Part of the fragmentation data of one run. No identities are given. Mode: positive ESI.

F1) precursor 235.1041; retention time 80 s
110.0710 / 1.00
111.0575 / 0.05
111.0720 / 0.06
121.0392 / 0.08
131.0517 / 0.06
138.0643 / 0.07
149.0540 / 0.08
149.0689 / 0.08
162.0682 / 0.05
162.1038 / 0.20
166.0347 / 0.05
166.0658 / 0.11
177.0563 / 0.05
190.0995 / 0.05
202.9691 / 0.06
207.1237 / 0.11
217.1053 / 0.22
219.1271 / 0.06

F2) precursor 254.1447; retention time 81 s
97.0749 / 0.05
98.0630 / 0.06
111.0724 / 0.04
122.0945 / 0.04
125.0716 / 0.16
152.0973 / 0.03
166.1355 / 0.04
167.1181 / 0.29
168.1239 / 0.04
169.1317 / 0.04
179.1311 / 0.03
184.9598 / 0.03
194.1279 / 0.17
195.1132 / 1.00
196.1136 / 0.10
197.1266 / 0.15
212.9530 / 0.03
237.1338 / 0.06

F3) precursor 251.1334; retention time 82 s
110.0716 / 1.00
123.0733 / 0.04
125.0722 / 0.04
146.9221 / 0.05
149.0948 / 0.04
157.0632 / 0.04
166.0665 / 0.11
173.1085 / 0.05
178.1338 / 0.50
179.1416 / 0.12
195.1143 / 0.18
203.9390 / 0.04
212.9494 / 0.07
213.9548 / 0.09
223.1574 / 0.12
224.0901 / 0.05
237.0966 / 0.05
238.9084 / 0.04

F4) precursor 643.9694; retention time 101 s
336.9370 / 0.28
352.8845 / 0.37
449.8434 / 0.24
501.3186 / 0.25
518.0112 / 0.33
602.0242 / 1.00

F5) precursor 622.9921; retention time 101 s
289.9450 / 0.05
290.9265 / 0.06
329.9566 / 0.05
331.9536 / 0.10
351.9602 / 0.07
353.9540 / 0.06
393.9704 / 0.20
395.9657 / 0.04
413.9770 / 0.13
415.9721 / 0.13
455.9873 / 0.16
457.9820 / 0.06
475.9920 / 0.21
477.9883 / 0.37
478.9872 / 0.04
540.0059 / 1.00
541.0106 / 0.11
558.0154 / 0.36

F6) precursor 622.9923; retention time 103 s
287.9472 / 0.05
289.9432 / 0.07
290.9257 / 0.04
331.9528 / 0.11
351.9613 / 0.08
353.9571 / 0.05
393.9709 / 0.18
395.9658 / 0.05
413.9755 / 0.13
415.9717 / 0.12
455.9865 / 0.17
457.9835 / 0.06
475.9926 / 0.21
477.9883 / 0.36
478.9885 / 0.04
540.0062 / 1.00
541.0096 / 0.13
558.0153 / 0.31

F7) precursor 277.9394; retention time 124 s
185.0102 / 0.08
199.0304 / 0.05
205.0107 / 0.09
208.8973 / 0.12
209.9026 / 0.05
226.9135 / 0.11
236.9155 / 0.08
244.9256 / 0.21
247.9713 / 0.05
255.1478 / 0.05
262.9346 / 1.00
263.9288 / 0.12
264.9150 / 0.06

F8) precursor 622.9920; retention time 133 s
287.9480 / 0.05
289.9436 / 0.07
290.9283 / 0.05
331.9540 / 0.13
333.9493 / 0.05
351.9609 / 0.09
353.9574 / 0.06
393.9694 / 0.20
413.9774 / 0.16
415.9736 / 0.12
455.9872 / 0.19
457.9860 / 0.06
475.9948 / 0.24
477.9882 / 0.39
478.9900 / 0.05
540.0062 / 1.00
541.0079 / 0.14
558.0175 / 0.36

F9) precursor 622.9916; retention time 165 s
289.9449 / 0.07
290.9235 / 0.06
331.9535 / 0.14
333.9492 / 0.05
351.9596 / 0.10
353.9527 / 0.05
371.9651 / 0.05
393.9705 / 0.25
413.9761 / 0.14
415.9722 / 0.15
455.9880 / 0.18
457.9834 / 0.06
475.9932 / 0.26
477.9898 / 0.41
540.0059 / 1.00
541.0093 / 0.18
558.0175 / 0.36
559.0182 / 0.05

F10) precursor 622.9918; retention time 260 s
289.9406 / 0.07
290.9258 / 0.06
291.9384 / 0.05
311.9471 / 0.05
329.9568 / 0.05
331.9537 / 0.11
351.9599 / 0.08
393.9704 / 0.23
413.9761 / 0.13
415.9712 / 0.13
455.9868 / 0.19
457.9842 / 0.05
475.9933 / 0.23
477.9880 / 0.42
478.9879 / 0.06
540.0055 / 1.00
541.0080 / 0.12
558.0167 / 0.29

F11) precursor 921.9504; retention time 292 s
124.0385 / 0.83
301.0759 / 0.75
318.9038 / 0.82
538.8151 / 0.72
565.9611 / 0.75
566.1964 / 0.86
644.0043 / 0.85
696.9557 / 0.90
702.6822 / 0.76
744.7080 / 0.79
791.7649 / 0.74
804.6311 / 1.00

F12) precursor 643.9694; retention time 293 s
170.0556 / 0.37
227.9220 / 0.47
253.8896 / 0.52
279.9861 / 0.44
487.2445 / 0.37
500.9119 / 0.53
519.9947 / 0.35
533.6904 / 0.39
538.0246 / 0.44
540.9816 / 0.36
602.0185 / 1.00

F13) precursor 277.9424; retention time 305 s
107.0872 / 0.06
108.0956 / 0.08
120.0770 / 0.06
131.0871 / 0.06
208.9001 / 0.05
210.8948 / 0.07
228.9132 / 0.05
240.9623 / 0.05
244.9265 / 0.13
245.9206 / 0.11
246.9149 / 0.14
258.9690 / 0.06
260.9353 / 0.07
260.9765 / 0.12
261.9071 / 0.06
261.9388 / 0.08
262.9341 / 1.00
264.9348 / 0.14

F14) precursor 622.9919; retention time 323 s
269.9373 / 0.05
289.9437 / 0.05
331.9536 / 0.11
351.9592 / 0.10
353.9554 / 0.04
373.9610 / 0.05
393.9705 / 0.20
413.9772 / 0.13
415.9730 / 0.13
455.9867 / 0.17
457.9839 / 0.07
475.9921 / 0.19
477.9875 / 0.34
478.9921 / 0.05
540.0049 / 1.00
541.0089 / 0.12
558.0159 / 0.31
559.0226 / 0.06

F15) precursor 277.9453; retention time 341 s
111.9621 / 0.05
186.0318 / 0.05
189.9293 / 0.07
195.1433 / 0.05
203.0681 / 0.06
208.9054 / 0.08
226.9165 / 0.08
244.9345 / 0.28
246.9195 / 0.10
254.9166 / 0.07
259.9521 / 0.07
260.9602 / 0.06
261.9274 / 0.05
262.9352 / 1.00
263.9359 / 0.07
264.9460 / 0.10

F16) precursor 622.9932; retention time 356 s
287.9461 / 0.04
289.9446 / 0.07
329.9591 / 0.04
331.9541 / 0.11
351.9604 / 0.09
353.9565 / 0.04
373.9637 / 0.05
393.9698 / 0.23
413.9749 / 0.16
415.9720 / 0.16
455.9879 / 0.20
457.9823 / 0.07
475.9945 / 0.24
477.9891 / 0.34
540.0065 / 1.00
541.0085 / 0.11
558.0156 / 0.33
559.0188 / 0.06

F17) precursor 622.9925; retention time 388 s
289.9438 / 0.06
290.9302 / 0.05
331.9533 / 0.11
351.9610 / 0.07
353.9548 / 0.06
393.9696 / 0.19
413.9757 / 0.14
415.9727 / 0.14
455.9865 / 0.19
457.9850 / 0.07
475.9937 / 0.24
477.9884 / 0.41
478.9852 / 0.06
540.0055 / 1.00
541.0073 / 0.14
558.0168 / 0.33

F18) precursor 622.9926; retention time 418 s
289.9434 / 0.07
291.9367 / 0.04
331.9555 / 0.10
351.9604 / 0.08
353.9533 / 0.05
393.9707 / 0.24
413.9753 / 0.13
415.9731 / 0.15
455.9872 / 0.18
457.9843 / 0.07
475.9944 / 0.23
477.9896 / 0.37
540.0049 / 1.00
541.0115 / 0.14
558.0161 / 0.32

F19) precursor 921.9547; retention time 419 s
336.9596 / 1.00
644.0538 / 0.77
677.9918 / 0.84
703.7180 / 0.72
789.9824 / 0.68
867.6092 / 0.90
888.5921 / 0.79

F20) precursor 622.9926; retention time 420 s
289.9454 / 0.09
291.9407 / 0.05
331.9535 / 0.10
333.9493 / 0.05
351.9619 / 0.07
353.9562 / 0.05
373.9643 / 0.05
393.9698 / 0.20
413.9756 / 0.17
415.9713 / 0.17
455.9861 / 0.19
457.9824 / 0.08
475.9932 / 0.28
477.9884 / 0.40
540.0060 / 1.00
541.0080 / 0.12
558.0161 / 0.33
559.0209 / 0.05

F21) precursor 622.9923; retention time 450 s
269.9361 / 0.06
289.9434 / 0.05
331.9532 / 0.16
333.9514 / 0.05
351.9596 / 0.08
373.9627 / 0.06
393.9701 / 0.24
413.9772 / 0.17
415.9716 / 0.14
455.9872 / 0.19
457.9866 / 0.06
475.9928 / 0.23
477.9900 / 0.37
478.9884 / 0.05
540.0052 / 1.00
541.0096 / 0.12
558.0168 / 0.35
559.0200 / 0.05

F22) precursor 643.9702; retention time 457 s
283.8296 / 0.82
361.9921 / 1.00
481.7667 / 0.71
517.8520 / 0.71

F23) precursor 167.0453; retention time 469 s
132.9641 / 0.09
133.0144 / 0.85
134.0187 / 0.14
139.0592 / 0.09
139.9921 / 0.07
140.9780 / 0.11
150.0565 / 0.12
150.8923 / 0.10
151.0244 / 1.00
152.0254 / 0.35
153.0212 / 0.19
156.9965 / 0.13

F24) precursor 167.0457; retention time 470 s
110.0960 / 0.04
115.0041 / 0.04
120.0800 / 0.09
133.0142 / 0.39
138.9897 / 0.06
149.0438 / 0.06
150.9830 / 0.05
151.0242 / 1.00
152.0273 / 0.17
153.0227 / 0.08
156.9975 / 0.06

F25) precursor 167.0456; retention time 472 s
115.0054 / 0.15
117.0458 / 0.07
132.9476 / 0.07
133.0167 / 0.22
135.0088 / 0.05
149.0431 / 0.07
150.9786 / 0.07
151.0236 / 1.00
152.0294 / 0.15
153.0201 / 0.08
157.0043 / 0.06

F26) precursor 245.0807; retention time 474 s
98.0677 / 0.03
114.0530 / 0.04
125.0695 / 0.15
133.0364 / 0.02
145.1015 / 0.03
150.0938 / 0.03
153.0665 / 0.03
153.1049 / 0.06
177.0041 / 0.03
181.0984 / 1.00
182.1027 / 0.06
183.1000 / 0.03
189.9625 / 0.03
203.8913 / 0.03
209.0302 / 0.03
227.0347 / 0.10
227.9310 / 0.03
230.9599 / 0.03

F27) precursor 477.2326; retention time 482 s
190.1213 / 0.04
191.1032 / 0.05
223.1196 / 0.05
237.1102 / 0.04
266.1715 / 0.05
276.1567 / 0.14
294.1691 / 0.25
312.6795 / 0.06
313.8894 / 0.05
338.0481 / 0.04
339.2198 / 0.06
340.2332 / 0.06
386.2078 / 0.10
414.1927 / 0.13
430.1908 / 0.07
432.2040 / 1.00
433.2058 / 0.16
443.2262 / 0.05

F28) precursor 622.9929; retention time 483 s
269.9368 / 0.04
289.9455 / 0.07
331.9553 / 0.11
333.9505 / 0.06
351.9625 / 0.09
353.9583 / 0.05
373.9662 / 0.04
393.9707 / 0.20
413.9751 / 0.13
415.9724 / 0.11
455.9876 / 0.20
457.9828 / 0.06
475.9941 / 0.23
477.9895 / 0.36
478.9810 / 0.05
540.0058 / 1.00
541.0104 / 0.11
558.0165 / 0.34

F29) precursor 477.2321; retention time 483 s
110.0759 / 0.05
130.0566 / 0.09
151.0812 / 0.08
190.1228 / 0.09
191.1079 / 0.12
193.1168 / 0.08
248.1650 / 0.08
276.1643 / 0.13
294.1687 / 0.30
295.1736 / 0.07
386.1652 / 0.06
386.1997 / 0.16
387.1995 / 0.06
414.1884 / 0.07
430.1932 / 0.07
432.2062 / 1.00
433.2097 / 0.25
434.2046 / 0.13

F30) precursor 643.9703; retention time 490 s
173.1319 / 0.71
201.1169 / 0.61
208.8440 / 0.55
250.1004 / 0.64
258.0945 / 0.76
261.1370 / 0.61
333.9371 / 0.67
403.1157 / 0.71
413.4391 / 0.63
413.9540 / 0.59
454.1805 / 0.64
455.9836 / 0.76
458.9715 / 0.77
480.1632 / 0.57
484.7810 / 0.62
519.3024 / 0.67
523.3197 / 0.57
602.0266 / 1.00

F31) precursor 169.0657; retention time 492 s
114.0865 / 0.21
115.0556 / 1.00
116.0536 / 0.34
116.0848 / 0.26
133.0114 / 0.32
140.0524 / 0.22
142.0672 / 0.65
149.1116 / 0.26
151.0241 / 0.72
153.0565 / 0.18

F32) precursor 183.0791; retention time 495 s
102.9430 / 0.05
115.0553 / 1.00
116.0572 / 0.24
116.9712 / 0.09
129.0711 / 0.22
130.0719 / 0.06
141.0590 / 0.10
142.0668 / 0.32
143.0684 / 0.08
143.1057 / 0.06
147.1213 / 0.05
148.9654 / 0.10
156.0829 / 0.06
167.0653 / 0.06
168.0454 / 0.05
168.0707 / 0.74
169.0348 / 0.08
169.0757 / 0.07

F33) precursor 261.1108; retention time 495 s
113.0728 / 0.11
127.0558 / 0.07
141.1012 / 0.40
144.0788 / 0.07
167.0051 / 0.06
169.1323 / 0.43
174.0875 / 0.13
174.1348 / 0.08
197.1288 / 1.00
198.0235 / 0.07
200.0868 / 0.06
203.0894 / 0.07
205.1220 / 0.07
207.9280 / 0.07
208.0793 / 0.06
218.1562 / 0.09
221.0293 / 0.06
227.8979 / 0.08

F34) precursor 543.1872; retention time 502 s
126.0946 / 0.07
136.0682 / 0.07
151.0779 / 0.12
189.0848 / 0.11
197.0319 / 0.07
217.0358 / 0.09
254.9536 / 0.08
255.1939 / 0.07
258.9658 / 0.08
261.1293 / 0.09
281.0357 / 0.11
283.1080 / 1.00
284.1060 / 0.13
295.0467 / 0.07
350.1077 / 0.07
371.1625 / 0.07
455.0626 / 0.07
467.7068 / 0.08

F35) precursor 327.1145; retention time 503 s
96.9979 / 0.08
107.0508 / 0.61
114.0427 / 0.22
135.0719 / 0.08
136.0762 / 1.00
137.0788 / 0.14
137.1088 / 0.09
140.0666 / 0.07
148.0743 / 0.07
153.1344 / 0.10
162.0083 / 0.09
221.0961 / 0.13
254.1199 / 0.18
255.1188 / 0.11
283.1118 / 0.07
299.1483 / 0.08
301.1059 / 0.18
319.1168 / 0.11

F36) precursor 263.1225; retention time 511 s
98.0623 / 0.10
100.0770 / 0.10
107.0505 / 0.51
112.0738 / 0.10
114.8617 / 0.09
123.0782 / 0.09
134.0603 / 0.11
136.0760 / 0.92
137.0786 / 0.17
146.0557 / 0.08
151.0936 / 0.08
157.0967 / 0.12
175.1102 / 0.09
190.1226 / 1.00
191.1179 / 0.11
197.1318 / 0.10
235.1484 / 0.08
244.9227 / 0.08

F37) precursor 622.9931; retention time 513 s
269.9394 / 0.05
289.9457 / 0.07
329.9582 / 0.05
331.9553 / 0.12
351.9578 / 0.09
353.9558 / 0.05
373.9656 / 0.05
393.9713 / 0.25
413.9777 / 0.17
415.9715 / 0.16
455.9869 / 0.22
457.9852 / 0.07
475.9926 / 0.25
477.9904 / 0.38
478.9901 / 0.05
540.0064 / 1.00
541.0096 / 0.13
558.0175 / 0.36

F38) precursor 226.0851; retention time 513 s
108.0460 / 0.06
110.0475 / 0.06
113.0982 / 0.07
125.0707 / 0.28
130.0631 / 0.06
145.8215 / 0.05
148.0017 / 0.06
154.1236 / 0.06
156.8693 / 0.05
165.0191 / 0.09
178.9705 / 0.06
179.0208 / 0.07
181.0964 / 1.00
181.1317 / 0.06
192.9418 / 0.07
197.1365 / 0.07
200.9724 / 0.06
212.9527 / 0.13

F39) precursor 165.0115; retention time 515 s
102.9699 / 0.13
103.9787 / 0.13
120.0812 / 0.15
133.0119 / 0.30
139.1173 / 0.11
151.0238 / 1.00
161.0184 / 0.12

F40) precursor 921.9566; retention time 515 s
127.0403 / 0.36
189.1351 / 0.32
197.0150 / 0.35
221.1431 / 0.44
241.0981 / 0.47
283.1099 / 1.00
318.0322 / 0.39
415.0390 / 0.40
443.0984 / 0.38
456.8625 / 0.47
458.7739 / 0.34
540.1433 / 0.36
586.7476 / 0.35
610.5917 / 0.37
614.9761 / 0.34
645.1373 / 0.42
744.2593 / 0.37
750.0708 / 0.38

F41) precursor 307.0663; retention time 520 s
95.0767 / 0.08
96.0690 / 0.09
108.0476 / 0.14
120.0453 / 0.27
123.0805 / 0.37
124.0853 / 0.77
125.0760 / 0.10
136.0384 / 0.23
148.0502 / 0.10
184.0066 / 0.73
186.0321 / 0.27
195.8971 / 0.07
204.0444 / 1.00
206.0405 / 0.10
213.1160 / 0.23
234.9133 / 0.07
241.1089 / 0.67
242.1136 / 0.11

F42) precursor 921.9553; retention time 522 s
118.0656 / 0.46
146.9961 / 0.38
245.0405 / 0.40
258.0679 / 0.37
262.1366 / 0.38
271.1491 / 0.78
279.1527 / 0.41
348.0669 / 0.42
400.9847 / 0.38
513.1879 / 0.40
572.1080 / 0.43
602.1666 / 0.44
602.9498 / 0.36
622.0121 / 0.45
622.0423 / 0.67
644.0096 / 1.00
648.8590 / 0.38
734.8339 / 0.47

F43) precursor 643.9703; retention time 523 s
179.0271 / 0.42
225.0585 / 0.49
231.0531 / 0.45
295.0176 / 0.45
299.1240 / 0.46
300.1433 / 0.41
340.1113 / 0.49
347.9517 / 0.46
357.1004 / 0.42
462.9314 / 0.43
475.8766 / 0.42
487.2818 / 0.42
498.3622 / 0.46
519.0364 / 0.55
540.0190 / 0.45
553.2451 / 0.41
580.7916 / 0.46
602.0250 / 1.00

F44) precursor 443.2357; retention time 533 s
109.0656 / 0.05
151.0782 / 0.04
155.1581 / 0.06
158.0747 / 0.05
180.9967 / 0.05
187.1002 / 0.05
189.1682 / 0.06
208.0709 / 0.06
211.1355 / 0.09
233.1259 / 1.00
234.1277 / 0.13
235.1629 / 0.06
251.1345 / 0.47
301.1335 / 0.05
313.1202 / 0.05
319.0732 / 0.05
324.3451 / 0.04
340.0168 / 0.04

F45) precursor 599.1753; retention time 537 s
167.0377 / 0.08
230.0310 / 0.07
242.0301 / 0.10
267.1183 / 0.16
279.0901 / 0.07
301.0029 / 0.07
301.0745 / 0.25
302.0724 / 0.07
318.0558 / 0.09
319.2314 / 0.10
320.0451 / 0.09
321.1331 / 1.00
322.1303 / 0.17
323.0545 / 0.13
323.1632 / 0.07
371.0777 / 0.19
380.0377 / 0.07
561.0869 / 0.07

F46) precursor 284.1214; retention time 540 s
130.0657 / 1.00
131.0690 / 0.11
132.0832 / 0.05
144.0801 / 0.02
155.0805 / 0.02
159.0911 / 0.06
161.1336 / 0.02
170.0594 / 0.14
252.9325 / 0.02

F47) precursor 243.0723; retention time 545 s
118.0652 / 0.02
130.0674 / 0.05
141.1035 / 0.02
145.0773 / 0.15
157.0598 / 0.04
169.1344 / 0.04
170.0719 / 0.20
171.0719 / 0.05
172.0870 / 1.00
173.0916 / 0.12
190.0949 / 0.02
198.0671 / 0.71
199.0701 / 0.08
199.0977 / 0.02
200.0815 / 0.10
216.0771 / 0.75
217.0809 / 0.13
225.0795 / 0.03

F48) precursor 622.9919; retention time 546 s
287.9467 / 0.05
289.9415 / 0.07
331.9555 / 0.11
333.9516 / 0.05
351.9593 / 0.07
353.9529 / 0.06
393.9699 / 0.22
395.9662 / 0.05
413.9753 / 0.19
415.9713 / 0.14
455.9884 / 0.22
457.9835 / 0.07
475.9927 / 0.23
477.9884 / 0.37
478.9885 / 0.06
540.0056 / 1.00
541.0073 / 0.16
558.0172 / 0.35

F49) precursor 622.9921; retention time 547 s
125.9916 / 0.07
289.9446 / 0.07
291.9384 / 0.05
329.9587 / 0.07
331.9555 / 0.13
351.9603 / 0.08
393.9723 / 0.28
395.9670 / 0.06
413.9777 / 0.15
415.9711 / 0.15
455.9865 / 0.23
457.9814 / 0.07
475.9939 / 0.25
477.9904 / 0.38
478.9865 / 0.05
540.0059 / 1.00
541.0078 / 0.13
558.0173 / 0.35

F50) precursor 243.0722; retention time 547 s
103.0426 / 0.09
123.0819 / 0.08
130.0721 / 0.08
145.0764 / 0.21
146.0827 / 0.08
157.0639 / 0.08
164.1126 / 0.08
170.0707 / 0.21
171.0667 / 0.11
172.0884 / 0.88
173.0892 / 0.10
190.0972 / 0.11
198.0673 / 0.38
200.0822 / 0.23
203.0719 / 0.09
216.0791 / 1.00
217.0803 / 0.25
225.0744 / 0.10

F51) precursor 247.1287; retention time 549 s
103.0580 / 0.13
105.0722 / 0.09
113.0333 / 0.10
115.0518 / 0.04
117.0709 / 0.13
118.0650 / 0.05
119.0741 / 0.04
120.0811 / 0.83
121.0819 / 0.13
129.0741 / 0.04
132.0813 / 0.06
155.0866 / 0.04
156.0890 / 0.07
157.0958 / 0.06
174.1278 / 1.00
175.1272 / 0.12
202.1245 / 0.06
219.1519 / 0.05

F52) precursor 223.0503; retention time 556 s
116.9827 / 0.74
136.9671 / 1.00
144.9959 / 0.56
145.1180 / 0.60
151.1106 / 0.56
152.1407 / 0.50
187.0675 / 0.51
188.0771 / 0.51
189.0628 / 0.62
206.9780 / 0.83
209.0281 / 0.58

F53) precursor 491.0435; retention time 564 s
121.1013 / 0.07
147.0556 / 0.08
163.1097 / 0.07
170.0555 / 0.09
175.0417 / 0.11
193.0843 / 0.09
237.1448 / 0.08
303.8073 / 0.08
310.9076 / 0.08
333.0472 / 0.08
333.0897 / 0.09
350.9738 / 0.07
355.1315 / 0.08
444.3500 / 1.00
445.3491 / 0.54
446.3485 / 0.15
475.2676 / 0.07
489.4103 / 0.40

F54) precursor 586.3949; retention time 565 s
110.0731 / 0.09
138.0648 / 0.09
166.0645 / 0.13
181.1045 / 0.09
187.9358 / 0.09
194.2325 / 0.11
235.1206 / 1.00
236.1221 / 0.25
237.1313 / 0.27
268.0968 / 0.09
305.0391 / 0.09
386.9626 / 0.11
397.1063 / 0.08
461.4114 / 0.09
461.4499 / 0.10
517.3748 / 0.09
547.2552 / 0.09
558.0185 / 0.34

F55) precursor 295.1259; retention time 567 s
97.0424 / 0.05
103.0576 / 0.17
113.0365 / 0.13
120.0805 / 1.00
121.0839 / 0.29
130.0659 / 0.20
131.0749 / 0.07
148.0746 / 0.04
175.0841 / 0.06
182.1180 / 0.04
193.1285 / 0.05
204.0913 / 0.04
205.1005 / 0.04
219.1380 / 0.04
222.1267 / 0.20
235.1301 / 0.04
260.0500 / 0.05
267.1501 / 0.14

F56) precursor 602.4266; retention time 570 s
95.0918 / 0.14
110.0759 / 0.09
223.1579 / 0.09
224.1532 / 0.08
251.1500 / 1.00
252.1525 / 0.11
254.2138 / 0.07
273.1019 / 0.09
294.9832 / 0.08
295.2574 / 0.08
344.8191 / 0.09
461.3890 / 0.11
496.8949 / 0.08
517.3821 / 0.13
574.4681 / 0.17
585.4427 / 0.41
586.4333 / 0.08
599.2979 / 0.07

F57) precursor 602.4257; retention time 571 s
110.0700 / 0.09
166.0584 / 0.13
175.0378 / 0.07
178.1318 / 0.08
180.1766 / 0.06
223.1543 / 0.10
224.1543 / 0.06
251.1518 / 1.00
252.1525 / 0.17
301.1347 / 0.06
317.2885 / 0.06
325.1591 / 0.06
444.3464 / 0.12
461.3881 / 0.13
473.3896 / 0.09
585.4380 / 0.20
586.4435 / 0.10
587.4398 / 0.07

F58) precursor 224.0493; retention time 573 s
105.0707 / 0.31
117.0657 / 0.35
150.0626 / 0.34
164.9919 / 0.32
169.0088 / 0.29
190.9969 / 0.67
196.9598 / 0.35
199.1297 / 0.29
207.0347 / 0.73
208.0346 / 0.56
209.0093 / 1.00
214.9859 / 0.28

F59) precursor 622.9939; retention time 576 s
289.9423 / 0.09
290.9268 / 0.06
291.9388 / 0.05
329.9594 / 0.05
331.9555 / 0.14
351.9601 / 0.11
353.9557 / 0.05
393.9722 / 0.22
395.9641 / 0.05
413.9778 / 0.12
415.9734 / 0.16
455.9883 / 0.15
457.9839 / 0.06
475.9948 / 0.23
477.9894 / 0.43
540.0061 / 1.00
541.0101 / 0.11
558.0174 / 0.34

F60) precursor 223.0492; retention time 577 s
105.0702 / 0.21
122.0868 / 0.18
125.0956 / 0.15
135.0439 / 0.23
141.0260 / 0.18
144.9836 / 0.16
149.0909 / 0.16
161.0107 / 0.15
165.0229 / 0.40
165.0964 / 0.22
191.0059 / 0.19
204.1337 / 0.26
205.0402 / 0.15
206.9784 / 0.15
207.0315 / 1.00
209.0134 / 0.29

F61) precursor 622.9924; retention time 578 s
269.9357 / 0.05
287.9464 / 0.05
289.9441 / 0.07
331.9538 / 0.12
333.9482 / 0.05
351.9586 / 0.10
353.9579 / 0.08
393.9711 / 0.22
395.9654 / 0.05
413.9768 / 0.18
415.9725 / 0.13
455.9859 / 0.20
457.9870 / 0.08
475.9921 / 0.23
477.9914 / 0.46
540.0058 / 1.00
541.0108 / 0.13
558.0173 / 0.34

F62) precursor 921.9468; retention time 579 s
114.0550 / 0.84
208.0976 / 0.75
211.0337 / 1.00
247.1280 / 0.85
252.1337 / 0.80
264.0758 / 0.78
337.1682 / 0.63
369.0769 / 0.68
384.0794 / 0.65
395.1284 / 0.63
397.0992 / 0.65
489.1638 / 0.67
560.9854 / 0.97
616.7198 / 0.66
656.1129 / 0.66
672.7495 / 0.64
734.1492 / 0.63
784.5500 / 0.68

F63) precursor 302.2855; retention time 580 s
106.0867 / 0.37
107.0877 / 0.27
122.1043 / 0.14
135.0812 / 0.19
185.9955 / 0.15
191.1459 / 0.13
207.0951 / 0.13
225.0499 / 0.14
238.9892 / 0.14
240.1347 / 0.15
245.1201 / 0.13
258.2775 / 0.23
259.1254 / 0.13
263.7746 / 0.13
263.9071 / 0.13
283.8694 / 0.14
284.2919 / 1.00
285.2971 / 0.46

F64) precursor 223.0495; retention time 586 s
136.0755 / 0.44
152.0260 / 0.38
165.1290 / 0.51
167.0609 / 0.53
172.0298 / 0.41
178.9984 / 0.51
179.1415 / 0.42
180.0254 / 0.39
184.9591 / 0.92
187.9611 / 0.57
191.0098 / 0.58
195.0265 / 0.46
198.9841 / 0.39
201.9228 / 0.66
207.0353 / 1.00
207.1522 / 0.43
209.0063 / 0.75
221.0819 / 0.43

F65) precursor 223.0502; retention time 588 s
119.0410 / 0.44
119.0880 / 0.32
141.0805 / 0.34
148.9612 / 0.21
163.0429 / 0.25
169.0328 / 0.33
171.0150 / 0.24
178.9594 / 0.26
179.1044 / 0.27
184.9597 / 0.25
191.0011 / 1.00
192.0005 / 0.23
198.9957 / 0.31
207.0288 / 0.62
209.0120 / 0.99
210.0172 / 0.44
211.0072 / 0.52
221.0539 / 0.23

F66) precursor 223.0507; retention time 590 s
120.0747 / 0.37
123.0653 / 0.17
131.9844 / 0.16
140.1076 / 0.19
141.0175 / 0.17
159.1163 / 0.20
161.1318 / 0.22
163.0432 / 0.22
178.8718 / 0.17
181.1078 / 0.23
191.0021 / 0.66
204.1729 / 0.19
207.0364 / 0.69
208.0327 / 0.27
209.0119 / 1.00
210.0175 / 0.28
212.9653 / 0.21
221.1580 / 0.23

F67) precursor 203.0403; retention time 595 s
97.0117 / 0.05
102.9709 / 0.05
109.0089 / 0.05
121.0458 / 0.04
125.0062 / 0.09
132.0854 / 0.04
142.9682 / 0.04
144.0297 / 0.04
152.9558 / 0.04
153.0700 / 0.08
153.9880 / 0.05
171.0267 / 0.06
183.0252 / 0.04
184.0302 / 0.04
185.0418 / 1.00
186.0500 / 0.91
187.0523 / 0.22
188.0459 / 0.05

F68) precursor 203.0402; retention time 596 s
97.0066 / 0.04
109.0138 / 0.07
125.0057 / 0.15
126.0127 / 0.03
141.1248 / 0.06
142.0826 / 0.02
146.0713 / 0.03
147.0250 / 0.03
147.0559 / 0.04
148.0854 / 0.03
149.0994 / 0.03
150.9618 / 0.04
172.0861 / 0.03
184.0347 / 0.04
185.0426 / 1.00
186.0492 / 0.92
187.0490 / 0.11
188.0462 / 0.10

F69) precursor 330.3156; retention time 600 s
97.0691 / 0.39
99.0813 / 0.43
106.0887 / 0.45
107.0882 / 0.71
135.0391 / 0.35
149.0595 / 0.43
167.0717 / 0.50
167.1551 / 0.33
169.0844 / 0.44
215.0997 / 0.33
223.0607 / 0.58
232.9783 / 0.34
265.0656 / 0.30
268.1418 / 0.38
295.1129 / 0.30
296.2302 / 0.51
299.0622 / 0.30
312.3255 / 1.00

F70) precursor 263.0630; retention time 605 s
172.0501 / 0.02
190.0655 / 0.05
191.1849 / 0.03
216.0653 / 0.07
217.0746 / 0.11
228.0343 / 0.04
245.0710 / 1.00
246.0756 / 0.18
247.0852 / 0.04
261.1185 / 0.02

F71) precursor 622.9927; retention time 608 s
269.9368 / 0.05
289.9450 / 0.05
309.9511 / 0.05
331.9540 / 0.11
351.9589 / 0.06
353.9538 / 0.06
373.9651 / 0.05
393.9687 / 0.22
413.9803 / 0.12
415.9718 / 0.17
455.9863 / 0.19
456.9918 / 0.04
475.9931 / 0.21
477.9900 / 0.39
478.9891 / 0.05
540.0063 / 1.00
541.0073 / 0.11
558.0177 / 0.33

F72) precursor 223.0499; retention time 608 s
96.9940 / 0.33
124.1222 / 0.31
134.0869 / 0.29
137.0153 / 0.28
144.9903 / 0.23
149.0457 / 0.28
165.9893 / 0.23
171.0279 / 0.22
191.0147 / 0.34
191.9990 / 0.58
194.9425 / 0.34
207.0291 / 0.39
208.0177 / 0.23
209.0083 / 1.00

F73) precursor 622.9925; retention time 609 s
287.9468 / 0.06
289.9440 / 0.07
290.9273 / 0.05
331.9538 / 0.09
333.9505 / 0.06
351.9600 / 0.09
373.9610 / 0.07
393.9713 / 0.16
395.9661 / 0.06
413.9749 / 0.18
415.9691 / 0.15
455.9880 / 0.23
457.9826 / 0.09
475.9941 / 0.22
477.9876 / 0.40
540.0060 / 1.00
541.0099 / 0.12
558.0148 / 0.31

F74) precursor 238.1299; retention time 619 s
95.0731 / 0.06
108.0844 / 0.08
109.1016 / 0.12
121.0823 / 0.07
123.0895 / 0.06
135.0450 / 0.05
135.1066 / 0.07
136.1091 / 0.07
148.0791 / 0.06
150.1257 / 0.11
154.0185 / 0.05
164.1035 / 0.05
167.0973 / 0.06
178.0899 / 0.05
178.1228 / 1.00
179.1269 / 0.31
210.0819 / 0.05
235.0759 / 0.05

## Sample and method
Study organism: Colostethus panamansis
MS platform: maXis
Setting: ventral skin
Medium: R2A broth
Extract: ethyl acetate
Title: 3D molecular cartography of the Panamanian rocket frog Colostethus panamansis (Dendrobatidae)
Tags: Colostethus panamansis, 3D molecular cartography, skin-associated bacteria
